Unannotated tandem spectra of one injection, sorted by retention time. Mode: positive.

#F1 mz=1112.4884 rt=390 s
S (>25%): 116.0709 136.0750 187.1403 229.1557 | M (5-25%): 86.0348 86.0987 95.0510 120.0822 215.1409 237.1263 291.1321 361.1824 444.3146 1044.4932 1072.2363 1074.6141 1079.4867 1091.7141 1098.7249 1099.0116 1099.2377 1099.7271 1103.4958 1107.9783 1108.2316 1108.3328 1108.4801 1110.0979

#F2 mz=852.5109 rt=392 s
S (>25%): 852.5103 | W (<5%): 86.0976 86.1106 91.0543 110.0687 120.0825 129.1007 130.1096 132.1037 136.0747 164.0873 200.1395 219.1012 226.1212 245.0803 245.1811 267.1043 307.0905 307.2136 328.1796 791.1793 806.7634 806.7745 807.0823 841.3384 850.4698 850.7988 850.9910

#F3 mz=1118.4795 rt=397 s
S (>25%): 86.0988 116.0710 136.0750 187.1445 229.1532 315.1296 | M (5-25%): 117.0748 120.0781 143.1234 185.1279 224.1386 244.0892 265.1178 428.2142 975.1198 1038.9501 1081.7454 1087.7347 1096.9845 1097.7076 1104.8451 1104.9619 1105.2222 1105.7219 1105.9392 1105.9852 1113.7103 1113.9745

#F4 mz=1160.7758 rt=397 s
S (>25%): 86.0985 116.0718 136.0769 187.1475 229.1560 1077.9659 1078.2106 1078.4575 1078.7242 | M (5-25%): 120.0804 230.1582 251.1091 306.1415 307.1526 307.2502 401.2184 427.1800 655.2279 1015.9717 1037.8264 1058.7292 1073.7595 1077.7245 1078.0510 1078.9740 1081.9127 1110.9205 1114.1371

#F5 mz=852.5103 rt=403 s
S (>25%): 852.5099 | M (5-25%): 120.0800 185.1292 276.1330 850.8011 | W (<5%): 102.0895 116.0699 118.0885 129.1016 136.0770 229.1176 230.1181 241.0807 244.0878 247.1293 258.1104 259.1056 326.1696 357.1686 375.1929 389.2254 429.2203 527.2744 528.2803 533.2863 807.1248 845.1282 850.4795

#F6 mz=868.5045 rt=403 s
S (>25%): 868.5059 | M (5-25%): 116.0728 237.1269 | W (<5%): 86.0994 120.0786 129.1044 136.0728 145.1021 159.0954 168.0484 188.0559 216.1268 229.1505 251.1125 408.9760 425.1937 438.3025 475.2142 518.9627 529.2501 564.2546 667.4031 728.3510 741.4058 763.8353 822.4601 849.7922 866.5142

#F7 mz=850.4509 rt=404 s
S (>25%): 118.0846 120.0794 157.1300 165.1024 183.1116 185.1280 216.1050 229.1189 241.0823 244.0914 247.1253 258.1063 276.1322 326.1714 357.1732 358.1464 375.1864 389.2149 397.2448 405.1786 425.2371 506.2352 511.3182 522.2512 527.2775 533.2754 641.3326 808.1124

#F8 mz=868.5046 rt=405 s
S (>25%): 868.5073 | M (5-25%): 116.0740 120.0811 | W (<5%): 117.0752 121.0838 127.0530 129.0646 129.1016 131.1238 136.0773 154.0500 159.0930 183.1693 198.0953 201.1339 237.1238 399.6887 442.2328 563.2824 594.8004 803.3448 810.5407 811.9338 865.1436 865.5672 866.4943 866.8254 866.8898

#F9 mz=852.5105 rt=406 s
S (>25%): 852.5074 | W (<5%): 84.0600 86.0957 105.8747 116.0699 120.0788 121.0935 129.1014 132.0863 136.0743 142.1190 147.0776 157.1627 169.1347 199.1769 235.1053 276.1325 344.1937 548.8693 606.5640 641.2970 642.3145 770.6317 788.9599 807.8538 813.2543 850.4759 850.7992

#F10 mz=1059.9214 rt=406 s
S (>25%): 116.0695 1059.9186 | M (5-25%): 85.0290 86.1002 113.1057 129.1040 132.1023 163.0446 183.1463 205.0963 227.1018 253.1996 270.1808 277.0245 325.1821 326.1799 355.2644 394.3381 429.3050 439.2571 885.1605 885.8175 989.1937 989.5142 1021.9178 1026.5551 1026.9296 1053.9497

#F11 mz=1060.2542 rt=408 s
S (>25%): 1060.2537 | M (5-25%): 86.0977 116.0695 183.1468 185.0821 185.1603 187.1436 199.1068 211.1442 227.1023 270.1808 271.1811 284.1932 326.1632 383.2676 438.2776 494.3250 577.3229 604.2568 931.9482 933.1566 942.5338 951.1852 988.5661 989.2012 1016.5421 1026.6038 1035.7023

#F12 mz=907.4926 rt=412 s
S (>25%): 86.0990 118.0881 120.0807 185.1315 229.1157 230.1153 233.1638 258.1068 259.1121 276.1350 298.2092 326.1691 357.1731 375.1881 389.2152 405.1755 522.2516 523.2589 540.2836 646.3587 754.4066 755.4122 848.4509 | M (5-25%): 213.1564 241.0804 518.2601 527.2944 640.3705

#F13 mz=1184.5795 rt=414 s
S (>25%): 228.1339 260.1972 297.1186 471.2197 474.3284 542.2566 603.3683 655.3400 656.3462 660.3926 661.4023 759.4573 760.4573 887.5163 888.5171 914.4571 986.5921 987.5906 1099.6686 1106.4624 | M (5-25%): 138.0559 159.0818 211.1067 213.1583 374.1748 756.3991 1100.6600 1105.4399

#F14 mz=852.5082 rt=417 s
S (>25%): 852.5094 | W (<5%): 116.0700 120.0803 144.0860 177.0560 177.1027 216.1328 229.1557 240.9552 245.1256 327.0887 341.0542 422.2182 429.7486 476.5545 490.2858 618.8631 625.3350 645.9881 670.8800 769.7615 771.1284 808.0782 822.4316 841.2007 844.7962 850.4915 850.7977

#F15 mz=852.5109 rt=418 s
S (>25%): 852.5083 | M (5-25%): 850.4837 | W (<5%): 86.1012 102.0521 116.0675 127.0417 136.0762 186.0029 198.0853 200.8500 217.1382 221.1394 237.0880 240.1780 241.1404 250.1839 287.1258 328.1684 354.2704 549.2325 605.3646 662.4501 664.3091 669.3152 764.6047 823.5267 846.7401 850.8260

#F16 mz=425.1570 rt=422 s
S (>25%): 425.1586 | M (5-25%): 84.0800 91.0668 111.0763 112.0912 121.0606 129.1019 136.0739 139.0494 165.1432 171.1374 173.0743 173.9556 180.1115 198.0671 202.0904 222.9882 231.0799 236.9441 242.0582 258.1688 268.1089 271.1551 289.1136 296.1166 296.1748 308.2131 316.2021

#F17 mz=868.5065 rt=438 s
S (>25%): 868.4992 | M (5-25%): 86.0994 110.0936 143.1170 147.1174 153.0668 164.0642 168.1283 169.0562 169.1430 186.1086 205.0990 209.0906 215.1165 254.1830 257.2017 270.1051 271.0569 271.2082 387.2413 472.2064 516.6732 670.3237 672.9499 702.8264 764.4122 866.4033 866.4736

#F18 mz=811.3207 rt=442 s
S (>25%): 425.1357 426.1396 | M (5-25%): 427.1346 | W (<5%): 409.1599

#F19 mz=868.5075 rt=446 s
S (>25%): 868.5062 | M (5-25%): 86.1012 116.0695 120.0041 120.0796 185.0387 199.1880 200.1376 228.1874 272.2334 293.1235 311.2049 365.2408 370.1707 399.9984 407.7223 415.9497 445.1977 550.9812 568.3568 657.1333 762.9615 784.3029 842.2908 862.0660 862.4688 866.4726 866.5356

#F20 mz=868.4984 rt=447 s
S (>25%): 868.5034 | M (5-25%): 84.0805 85.0289 101.0714 110.0676 120.0813 121.0846 129.0999 203.0509 228.1373 237.1277 243.1160 251.1407 262.1743 307.1457 468.2007 552.8276 561.9799 610.3545 644.0096 661.3345 667.9728 710.3629 712.5585 739.9440 857.4131 866.3500 866.4833

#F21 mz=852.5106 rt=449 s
S (>25%): 852.5085 | M (5-25%): 129.1009 203.0592 850.4913 850.7946 | W (<5%): 140.1465 157.0953 169.0137 245.1379 276.1380 301.1986 409.1714 411.2467 436.7218 514.1811 518.1926 609.2646 622.0109 632.2699 660.4349 678.9117 773.3932 799.4375 808.1356 810.9586 818.7573 844.5136 850.1277

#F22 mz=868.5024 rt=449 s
S (>25%): 868.5039 | M (5-25%): 85.0285 86.0938 120.0834 129.1062 131.0792 132.0953 162.0482 163.0368 167.1242 177.1033 182.9753 183.1529 187.1434 205.1034 238.1330 243.1265 373.1797 386.2127 387.9379 401.2041 526.2441 541.7833 696.3574 780.8095 791.0381 866.2273 866.4865

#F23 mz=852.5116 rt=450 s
S (>25%): 852.5096 | M (5-25%): 136.0763 850.4854 | W (<5%): 84.0837 104.0555 110.0683 113.0718 119.9561 120.0813 159.0978 173.0990 185.0359 191.1248 193.1367 217.1246 245.1241 278.1638 328.1826 362.2146 524.8493 595.8718 600.8962 619.2881 655.9714 667.3358 758.0373 793.6295 839.3903

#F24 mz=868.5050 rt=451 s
S (>25%): 868.5070 | M (5-25%): 84.0800 100.9495 107.9738 115.0082 116.0661 162.0634 182.9915 200.1393 204.0552 204.0836 217.1202 227.1793 242.1138 281.1631 374.8408 464.0411 523.0106 538.2578 550.1972 651.7413 673.6531 715.3054 715.8851 763.1700 793.8143 843.9417 866.5035

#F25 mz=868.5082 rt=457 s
S (>25%): 868.5054 | M (5-25%): 102.0553 110.0727 116.0747 120.0782 134.0450 142.0028 172.1117 177.1020 185.1578 190.0845 222.1725 242.1263 320.1282 361.1824 393.9136 468.2570 540.4515 541.9779 640.3202 716.4069 725.4078 788.0438 790.3731 792.9242 832.9799 838.1584 866.4900

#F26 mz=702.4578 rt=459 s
S (>25%): 316.2850 317.2855 | M (5-25%): 110.0728 120.0834 129.1017 137.0870 147.0487 147.0800 156.9559 159.1155 201.0417 211.1572 229.1015 262.2637 291.0576 298.2784 298.3257 304.9754 317.0989 331.1974 399.9151 473.0495 491.2997 517.2610 557.8307 615.3334 622.0303 685.3829

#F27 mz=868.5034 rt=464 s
S (>25%): 868.5057 | M (5-25%): 117.0665 129.1028 157.9512 215.1389 227.1793 228.1269 257.1091 258.1080 283.1002 316.2020 334.8256 356.0801 396.2769 405.2304 415.0092 419.6846 471.1698 506.8448 538.2670 586.4737 591.3230 638.0828 752.9001 804.3755 848.4995 860.7817 865.4784

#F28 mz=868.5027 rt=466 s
S (>25%): 868.5042 | M (5-25%): 115.0317 129.1028 144.0787 159.0828 170.0947 175.1167 177.0453 185.1644 201.0754 244.1414 245.1128 253.0855 272.0627 279.1164 302.1621 323.1718 352.0880 365.1252 425.4682 468.2697 521.9744 645.2248 672.2296 741.3999 764.3679 798.4653 866.4868

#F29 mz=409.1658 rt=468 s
S (>25%): 121.0673 134.0359 148.0873 160.9492 162.0459 169.0139 175.9861 177.0269 180.0316 181.0040 186.9887 187.1437 191.0288 203.0682 223.0151 229.0565 230.9865 233.0277 256.0297 273.1234 289.1104 291.0170 316.9417 342.1973 366.1955 374.0756 376.2592 393.2906

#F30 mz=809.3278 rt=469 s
S (>25%): 423.1400 424.1416 425.1457 | M (5-25%): 126.0576 127.0866 129.1075 132.0795 133.1029 139.0777 185.0605 199.0311 251.1571 332.1419 408.7148 409.1768 411.2052 421.1650 422.1081 426.1478 474.9327 585.3530 611.1072 642.2542 644.8417 653.5707 688.0718 807.0460 | W (<5%): 106.0467

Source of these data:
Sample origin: Solanum tuberosum
Mass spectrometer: maXis Impact
Run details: method: C18 reversed-phase, positive polarity, maXis Impact; material: potato tuber; strain: All Red; flesh color: Red; treatment: Microwaved
Title: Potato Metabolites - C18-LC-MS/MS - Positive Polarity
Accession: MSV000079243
